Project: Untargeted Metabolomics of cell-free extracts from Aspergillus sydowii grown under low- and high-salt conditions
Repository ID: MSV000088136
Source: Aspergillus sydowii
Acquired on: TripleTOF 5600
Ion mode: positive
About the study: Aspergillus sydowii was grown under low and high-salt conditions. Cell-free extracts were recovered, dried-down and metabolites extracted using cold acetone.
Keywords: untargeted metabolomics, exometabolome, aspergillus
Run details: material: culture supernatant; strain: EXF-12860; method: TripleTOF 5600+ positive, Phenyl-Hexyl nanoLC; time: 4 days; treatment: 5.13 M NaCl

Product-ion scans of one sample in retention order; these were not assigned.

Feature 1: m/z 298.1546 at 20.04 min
# MZ|intensity
60.058|0.38
208.030|0.03
211.027|0.05
211.104|0.03
244.212|0.03
252.159|0.06
263.224|0.03
263.231|0.04
265.909|0.03
266.025|0.05
280.243|0.03
281.058|0.04
282.053|1.00

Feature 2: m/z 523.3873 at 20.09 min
# MZ|intensity
57.036|0.44
59.050|0.11
99.081|0.41
101.096|0.07
115.077|0.22
117.090|0.14
117.101|0.04
135.072|0.08
157.122|1.00
175.132|0.11
215.164|0.05
233.183|0.23
263.058|0.11
283.056|0.12
331.284|0.03
345.012|0.13
441.761|0.07
441.786|0.07
441.800|0.37
441.832|0.18

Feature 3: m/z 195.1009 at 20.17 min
# MZ|intensity
107.086|0.04
113.096|0.09
121.098|0.07
121.110|0.05
125.016|0.07
135.122|0.16
149.023|0.09
149.036|0.10
149.050|0.26
153.051|0.23
153.964|0.04
167.071|0.30
177.068|0.08
177.086|0.17
177.164|1.00

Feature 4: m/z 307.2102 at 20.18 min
# MZ|intensity
87.062|0.03
91.054|0.05
117.038|0.04
127.090|0.04
129.071|0.03
135.061|0.02
149.079|0.03
177.112|0.05
187.094|0.03
203.122|0.03
215.124|0.03
217.140|0.86
219.094|0.03
219.157|1.00
231.160|0.04
245.172|0.14
247.186|0.22
263.142|0.03
265.196|0.44
265.212|0.10
289.180|0.03
307.211|0.75

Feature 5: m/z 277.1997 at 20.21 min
# MZ|intensity
75.030|0.03
91.055|0.04
93.039|0.03
99.068|0.02
117.073|0.32
135.080|0.02
147.068|0.03
149.076|0.05
159.116|0.03
188.988|0.06
217.140|1.00
219.040|0.03
219.158|0.51
235.175|0.10
236.068|0.06

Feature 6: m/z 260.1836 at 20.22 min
# MZ|intensity
91.053|0.03
129.055|0.02
149.078|0.03
159.114|0.02
217.141|0.93
219.156|1.00
237.167|0.05
260.180|0.22

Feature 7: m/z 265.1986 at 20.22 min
# MZ|intensity
91.054|0.03
217.141|1.00
219.157|0.85
245.174|0.26
247.187|0.16
265.198|0.27

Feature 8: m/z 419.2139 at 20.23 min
# MZ|intensity
60.056|1.00
71.087|0.11
149.019|0.16

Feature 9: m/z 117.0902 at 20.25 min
# MZ|intensity
59.051|1.00
84.937|0.03
89.061|0.05
117.090|0.21

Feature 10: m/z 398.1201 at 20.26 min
# MZ|intensity
229.010|0.03
351.119|0.03
357.085|0.02
357.154|0.03
398.121|1.00

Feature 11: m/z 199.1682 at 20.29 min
# MZ|intensity
55.062|0.07
69.073|0.30
71.048|0.04
83.084|0.07
111.041|0.07
111.119|1.00
123.008|0.05
125.135|0.03
129.029|0.03
129.036|0.05
141.042|0.03
151.035|0.07
153.092|0.05
157.053|0.04
157.066|0.05
157.964|0.05
157.983|0.05
163.144|0.03
169.091|0.07
181.147|0.08

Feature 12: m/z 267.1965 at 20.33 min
# MZ|intensity
98.984|0.03
109.099|0.02
147.130|0.03
149.061|0.10
157.095|0.04
179.067|0.03
179.105|0.03
181.070|0.03
203.115|0.03
217.135|0.06
218.144|0.11
219.142|0.90
220.154|0.04
220.170|0.04
221.158|1.00
221.186|0.04
225.108|0.05
235.070|0.05
247.174|0.31
249.129|0.09
249.153|0.02
249.185|0.29

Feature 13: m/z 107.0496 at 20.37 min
# MZ|intensity
61.031|1.00
89.061|0.15
107.050|0.20

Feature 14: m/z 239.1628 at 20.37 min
# MZ|intensity
57.071|0.02
105.031|0.02
123.004|0.05
137.065|0.03
151.034|0.05
161.059|0.21
165.012|0.06
165.044|0.04
183.103|0.03
193.021|0.03
193.045|0.23
193.102|0.02
193.107|0.09
197.074|0.06
198.120|0.02
219.136|0.20
221.084|0.03
221.094|0.08
221.158|0.26
221.187|0.03
221.224|0.03
239.160|1.00

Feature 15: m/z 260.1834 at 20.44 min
# MZ|intensity
91.055|0.04
187.094|0.02
217.141|1.00
219.156|0.68
260.181|0.15

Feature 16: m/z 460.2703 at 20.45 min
# MZ|intensity
119.085|0.75
129.054|0.07
133.068|0.08
135.081|0.29
143.095|0.05
147.065|0.03
281.139|0.43
295.104|0.04
372.139|0.05
414.209|0.16
414.303|0.04
415.214|1.00
441.808|0.22
441.822|0.04
442.790|0.18
442.836|0.21
460.268|0.10

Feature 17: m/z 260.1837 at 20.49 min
# MZ|intensity
91.055|0.03
135.063|0.02
217.141|1.00
219.157|0.70
260.182|0.16

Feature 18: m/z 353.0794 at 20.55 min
# MZ|intensity
85.099|0.15
95.087|0.15
111.118|0.17
123.080|0.13
135.116|0.09
147.120|0.29
149.058|0.14
219.887|0.12
223.100|0.24
263.054|0.38
265.157|0.19
279.156|0.20
297.150|0.15
297.162|0.66
306.840|0.14
335.134|0.43
335.213|0.07
335.234|1.00
335.266|0.36
335.284|0.22
336.289|0.36
353.079|0.87

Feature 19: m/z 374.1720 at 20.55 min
# MZ|intensity
60.058|0.30
73.048|0.09
254.092|0.17
268.980|0.03
268.996|0.11
269.992|0.42
284.053|0.07
288.020|0.05
328.122|0.03
333.142|0.07
356.076|0.08
358.068|1.00

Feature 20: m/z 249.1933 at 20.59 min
# MZ|intensity
100.076|0.01
130.159|0.12
137.057|0.03
156.138|0.04
156.151|0.01
157.103|0.03
161.007|0.02
161.094|0.07
161.961|0.02
175.151|0.01
189.161|0.01
190.994|0.01
193.132|0.01
202.999|0.01
203.054|0.02
207.083|0.07
217.156|0.01
231.120|0.02
231.140|0.01
231.178|0.02
231.212|0.02
249.195|1.00

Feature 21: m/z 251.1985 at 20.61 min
# MZ|intensity
121.029|0.06
139.038|0.22
149.023|1.00
177.054|0.44
191.180|0.03
205.088|0.08
217.140|0.02
219.161|0.04
233.132|0.06
251.198|0.14

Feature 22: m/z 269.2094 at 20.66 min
# MZ|intensity
109.097|0.08
121.109|0.07
125.097|0.14
149.132|0.07
151.113|0.06
155.107|0.19
167.118|0.07
181.096|0.08
181.160|0.07
205.197|0.20
209.006|0.06
219.214|0.08
223.070|0.06
223.169|0.17
223.206|0.18
225.081|0.08
233.185|0.09
233.198|0.11
233.226|0.08
251.135|0.07
251.151|0.07
251.202|1.00

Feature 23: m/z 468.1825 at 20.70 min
# MZ|intensity
123.122|0.02
199.054|0.02
289.148|0.02
299.077|0.62
413.796|0.06
413.812|0.03
414.818|0.03
421.183|0.95
423.166|0.05
426.860|0.03
468.179|1.00

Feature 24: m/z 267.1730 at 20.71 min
# MZ|intensity
91.055|0.04
98.985|0.31
105.035|0.03
145.098|0.04
155.049|0.35
161.097|0.04
193.162|0.06
197.074|0.03
211.109|0.32
217.142|0.12
218.138|0.05
219.142|1.00
220.161|0.06
221.158|0.76
225.126|0.04
226.015|0.04
239.185|0.04
247.173|0.21
247.196|0.04
249.179|0.08
249.193|0.14
250.182|0.05

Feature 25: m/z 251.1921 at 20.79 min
# MZ|intensity
118.080|0.07
119.079|0.06
120.084|0.03
121.030|0.13
134.107|0.03
139.038|0.37
149.023|0.22
161.097|0.24
162.099|0.43
162.135|0.03
163.102|0.57
176.117|0.03
177.051|0.06
177.126|0.09
178.127|0.14
195.109|0.04
217.140|0.04
219.160|0.06
233.136|0.04
233.149|0.09
233.189|0.03
251.191|1.00

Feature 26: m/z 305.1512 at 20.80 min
# MZ|intensity
109.102|0.02
159.124|0.06
185.067|0.02
189.127|0.24
195.112|0.03
200.169|0.03
213.855|0.07
217.064|1.00
217.139|0.14
217.162|0.07
219.165|0.05
229.071|0.07
229.163|0.04
245.061|0.02
259.051|0.04
259.197|0.08
269.113|0.03
287.202|0.05

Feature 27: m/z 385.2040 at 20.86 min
# MZ|intensity
119.085|1.00
147.064|0.10
207.033|0.11
221.083|0.15
238.136|0.06
251.124|0.04
281.049|0.32
281.127|0.07
293.115|0.05
295.103|0.12
297.088|0.06
297.143|0.05
297.197|0.04
298.129|0.04
299.063|0.06
303.080|0.11
311.138|0.19
339.189|0.36
367.079|0.06
367.173|0.04
367.201|0.08
376.077|0.12

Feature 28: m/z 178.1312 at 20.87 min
# MZ|intensity
61.032|0.37
62.034|0.17
89.061|0.91
89.943|0.03
90.064|1.00
137.050|0.03
141.958|0.03
150.027|0.07
150.045|0.07
178.132|0.54

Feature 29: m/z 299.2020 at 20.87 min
# MZ|intensity
130.936|0.08
161.060|0.07
187.000|0.36
197.134|0.08
211.150|0.07
211.168|0.07
223.106|0.06
225.165|0.08
239.160|0.06
243.063|0.14
245.202|0.05
253.196|0.38
257.244|0.30
258.079|0.06
263.198|0.09
267.027|0.07
281.049|0.32
281.158|0.06
281.201|0.20
281.244|0.08
283.051|1.00
299.198|0.99

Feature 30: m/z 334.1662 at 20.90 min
# MZ|intensity
105.034|0.03
136.052|0.05
173.062|0.11
174.066|0.02
193.120|0.02
197.126|0.02
225.164|0.04
240.152|0.02
253.195|1.00
271.206|0.94
275.082|0.03
291.088|0.03
299.200|0.09
299.221|0.08
316.229|0.05
317.207|0.07
317.222|0.02

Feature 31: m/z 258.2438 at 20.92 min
# MZ|intensity
86.101|0.03
123.116|0.02
132.105|0.03
136.079|0.03
145.124|0.03
170.094|0.04
170.141|0.02
205.196|0.03
207.032|0.04
216.907|0.06
216.993|0.03
217.031|0.04
223.063|0.03
223.143|0.04
223.209|0.02
230.246|0.41
240.072|0.03
240.199|0.03
240.238|0.18
241.182|0.04
241.216|1.00
258.241|0.90

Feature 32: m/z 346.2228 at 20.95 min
# MZ|intensity
69.072|0.02
113.061|0.90
141.091|1.00
305.137|0.27
311.146|0.03
328.147|0.14
328.216|0.32
346.228|0.51

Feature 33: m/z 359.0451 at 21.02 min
# MZ|intensity
73.047|0.02
229.220|0.13
255.121|0.03
271.263|0.39
285.124|0.03
301.135|0.05
301.149|0.03
323.020|1.00
323.186|0.04
326.968|0.04
326.991|0.04
341.032|0.07
341.046|0.03
341.087|0.04
341.166|0.02
341.226|0.04
343.016|0.59
343.045|0.06

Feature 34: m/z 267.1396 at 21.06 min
# MZ|intensity
91.053|0.03
119.085|0.02
133.064|0.03
147.080|0.18
151.075|0.02
193.115|0.02
207.113|0.04
211.127|0.02
217.138|0.05
218.142|0.09
219.141|1.00
220.157|0.07
221.083|0.04
221.156|0.90
225.111|0.03
239.169|0.05
247.172|0.35
249.129|0.05
249.186|0.22

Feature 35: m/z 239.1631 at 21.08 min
# MZ|intensity
91.055|0.02
101.021|0.01
109.065|0.02
122.999|0.02
123.014|0.01
127.037|0.04
151.039|0.05
159.115|0.03
161.060|0.04
165.007|0.01
165.018|0.03
179.063|0.02
193.045|0.08
193.153|0.03
197.075|0.03
197.083|0.02
197.921|0.03
219.137|0.34
221.089|0.07
221.159|0.39
239.162|1.00

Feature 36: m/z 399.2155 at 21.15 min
# MZ|intensity
119.086|1.00
129.053|0.05
135.079|0.14
199.025|0.04
213.065|0.02
307.165|0.06
307.182|0.04
311.147|0.02
311.207|0.02
341.183|0.02
353.180|0.04
381.255|0.03

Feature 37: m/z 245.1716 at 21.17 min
# MZ|intensity
129.003|0.05
139.109|0.02
145.100|0.02
154.967|0.03
157.035|0.14
157.124|0.06
157.159|0.03
157.975|0.03
158.006|0.02
158.974|0.05
175.035|0.02
181.161|0.03
184.861|0.02
187.028|0.05
198.996|0.03
203.999|0.02
204.008|0.04
212.861|0.04
227.131|0.02
227.164|0.04
228.188|0.03
245.172|1.00

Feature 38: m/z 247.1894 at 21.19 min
# MZ|intensity
57.072|0.10
119.085|0.17
145.103|0.05
155.090|0.07
158.972|0.17
158.993|0.09
159.036|0.06
160.948|0.05
161.995|0.05
173.129|0.06
177.096|0.07
177.113|0.06
185.985|0.05
187.150|0.06
188.018|0.10
188.991|0.08
201.114|0.05
205.071|0.08
206.023|0.10
229.110|0.13
229.197|0.10
245.172|1.00

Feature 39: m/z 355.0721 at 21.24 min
# MZ|intensity
73.050|0.04
135.076|0.04
185.100|0.04
199.072|0.04
200.864|0.05
221.125|0.03
254.865|0.08
258.859|0.03
265.969|0.03
266.998|0.48
267.096|0.02
268.978|0.05
272.881|0.10
281.046|0.04
281.066|0.02
295.899|0.11
309.198|0.04
313.912|0.06
337.185|0.03
337.243|0.02
337.300|0.02
355.070|1.00

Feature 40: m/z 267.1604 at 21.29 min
# MZ|intensity
91.055|0.04
119.086|0.03
129.090|0.02
137.062|0.04
151.079|0.03
155.111|0.02
165.055|0.24
203.186|0.02
211.094|0.06
217.138|0.05
218.145|0.11
219.141|0.97
220.159|0.07
221.117|0.18
221.157|1.00
221.198|0.03
247.173|0.36
249.130|0.05
249.188|0.28
249.223|0.03

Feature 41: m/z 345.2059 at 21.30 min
# MZ|intensity
239.145|0.02
281.126|0.01
311.136|0.01
313.186|0.01
345.204|1.00

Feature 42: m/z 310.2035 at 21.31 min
# MZ|intensity
60.056|0.06
97.063|0.13
191.107|0.06
217.143|0.04
218.138|0.04
220.144|0.42
221.151|0.08
222.157|0.27
222.175|0.05
225.114|0.12
248.176|0.04
250.194|0.20
265.181|1.00
268.188|0.14
268.208|0.12
273.879|0.10
275.137|0.04
275.201|0.07
292.235|0.09
293.168|0.06
293.182|0.08
310.205|0.88

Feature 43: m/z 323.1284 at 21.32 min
# MZ|intensity
123.083|0.02
193.065|0.27
231.082|0.03
233.059|0.07
235.151|0.06
235.170|0.21
242.127|0.04
246.166|0.03
249.097|0.02
259.076|0.10
267.111|0.05
267.155|0.11
277.087|1.00
295.025|0.02
305.231|0.03

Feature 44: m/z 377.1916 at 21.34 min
# MZ|intensity
118.088|0.06
124.112|0.08
154.116|0.04
163.072|0.24
184.134|0.97
216.056|0.17
256.154|0.08
256.172|0.05
271.000|0.05
277.072|0.09
286.175|0.06
290.077|0.07
292.102|0.14
316.175|0.85
321.075|0.06
321.100|0.28
324.021|0.04
336.088|0.04
359.092|0.06
359.220|0.07
361.059|0.04
377.194|1.00

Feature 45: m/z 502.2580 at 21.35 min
# MZ|intensity
60.059|1.00
86.096|0.04
439.216|0.10
442.781|0.23
443.789|0.10
443.817|0.03
502.264|0.28

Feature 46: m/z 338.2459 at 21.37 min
# MZ|intensity
60.059|1.00
97.106|0.14
103.075|0.11
137.132|0.10
149.126|0.13
198.188|0.15
227.878|0.25
228.067|0.12
243.878|0.13
245.892|0.17
281.047|0.41
288.199|0.14
294.078|0.14
295.015|0.14
297.072|0.24
303.299|0.29
320.171|0.10
320.330|0.10
321.186|0.20
321.208|0.30
321.316|0.98
323.104|0.30

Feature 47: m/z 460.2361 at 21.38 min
# MZ|intensity
119.085|0.98
129.054|0.02
135.093|0.08
281.055|0.03
309.156|0.11
314.187|0.05
337.112|0.12
367.808|0.15
441.849|0.04
442.802|0.21
443.215|1.00

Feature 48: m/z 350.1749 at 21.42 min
# MZ|intensity
123.118|0.03
124.111|0.07
136.052|0.60
162.069|0.03
218.125|0.02
218.140|0.01
256.156|0.13
286.171|0.01
350.175|1.00

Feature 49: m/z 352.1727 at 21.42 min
# MZ|intensity
123.115|0.04
124.112|0.09
136.053|0.03
137.064|0.02
138.049|0.56
138.130|0.01
164.067|0.02
220.136|0.02
255.156|0.01
256.155|0.10
350.175|0.01
352.173|1.00

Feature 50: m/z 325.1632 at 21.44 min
# MZ|intensity
89.059|0.04
91.052|0.02
129.069|0.03
213.064|0.03
217.138|0.25
219.156|0.54
237.137|0.02
237.160|0.05
237.179|0.04
245.174|0.05
247.183|0.04
247.198|0.02
251.246|0.02
261.101|0.05
265.203|0.07
269.130|0.16
285.170|0.02
289.213|0.03
307.149|0.01
307.205|0.31
307.267|0.04
325.167|1.00

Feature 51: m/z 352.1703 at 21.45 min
# MZ|intensity
123.117|0.04
124.112|0.09
136.051|0.04
137.053|0.02
138.049|0.68
164.060|0.02
164.073|0.02
220.126|0.06
256.154|0.14
352.170|1.00

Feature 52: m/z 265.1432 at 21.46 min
# MZ|intensity
91.054|0.03
135.062|0.02
149.023|0.08
217.141|1.00
219.157|0.86
237.168|0.02
245.172|0.25
247.188|0.15

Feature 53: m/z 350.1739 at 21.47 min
# MZ|intensity
123.117|0.02
124.112|0.07
136.053|0.51
162.069|0.02
218.128|0.04
255.156|0.02
256.154|0.12
286.174|0.02
333.161|0.02
350.175|1.00

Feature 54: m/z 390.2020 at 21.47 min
# MZ|intensity
60.058|1.00
60.082|0.04
223.065|0.20
224.069|0.09
268.999|0.20
357.070|0.25

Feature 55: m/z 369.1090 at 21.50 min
# MZ|intensity
105.070|0.07
145.098|0.02
256.219|0.04
256.235|0.07
263.230|0.03
270.238|0.10
281.059|0.10
284.120|0.05
323.023|0.03
323.077|0.03
323.099|0.06
334.250|0.04
369.112|1.00

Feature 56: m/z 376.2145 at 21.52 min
# MZ|intensity
99.047|0.02
247.028|0.06
270.012|0.15
323.024|1.00
360.064|0.22
360.083|0.05

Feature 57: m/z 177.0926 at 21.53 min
# MZ|intensity
61.031|0.27
89.061|1.00
149.026|0.02
177.091|0.15

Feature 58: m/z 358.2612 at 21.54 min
# MZ|intensity
57.073|0.02
140.148|0.02
159.069|0.02
168.176|0.33
182.192|0.23
182.217|0.01
184.203|0.03
200.199|0.17
269.048|0.02
271.094|0.01
312.118|0.01
322.264|0.01
341.215|0.01
358.260|1.00

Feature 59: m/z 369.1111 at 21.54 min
# MZ|intensity
105.070|0.89
133.095|0.25
256.225|0.26
263.245|0.18
282.138|1.00
311.179|0.19
323.020|0.68
323.183|0.29
327.993|0.20
351.251|0.10

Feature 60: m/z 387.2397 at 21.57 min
# MZ|intensity
55.020|0.04
69.073|0.08
105.071|0.12
106.073|0.05
113.059|0.43
141.091|1.00
199.128|0.05
208.041|0.05
223.078|0.04
257.245|0.03
257.262|0.08
299.171|0.03
299.294|0.04
305.104|0.03
317.141|0.04
323.018|0.05
327.082|0.05
327.267|0.03
341.124|0.03
341.144|0.12
346.172|0.09
369.196|0.09

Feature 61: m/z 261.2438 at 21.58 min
# MZ|intensity
91.056|0.03
107.069|0.03
217.143|0.13
218.143|1.00
219.154|0.07
220.158|0.65
238.168|0.03

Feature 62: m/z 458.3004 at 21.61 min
# MZ|intensity
60.057|1.00
119.088|0.13
282.139|0.16
361.997|0.14
366.055|0.09
440.825|0.05

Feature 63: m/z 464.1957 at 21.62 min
# MZ|intensity
60.058|0.46
147.061|0.03
147.070|0.11
149.064|0.03
207.028|0.07
267.998|0.08
281.044|0.04
287.074|0.04
341.027|0.24
341.195|0.02
342.028|0.05
342.986|0.05
343.014|1.00
377.189|0.05
400.999|0.08
431.082|0.58
431.113|0.03
447.112|0.08
447.136|0.25
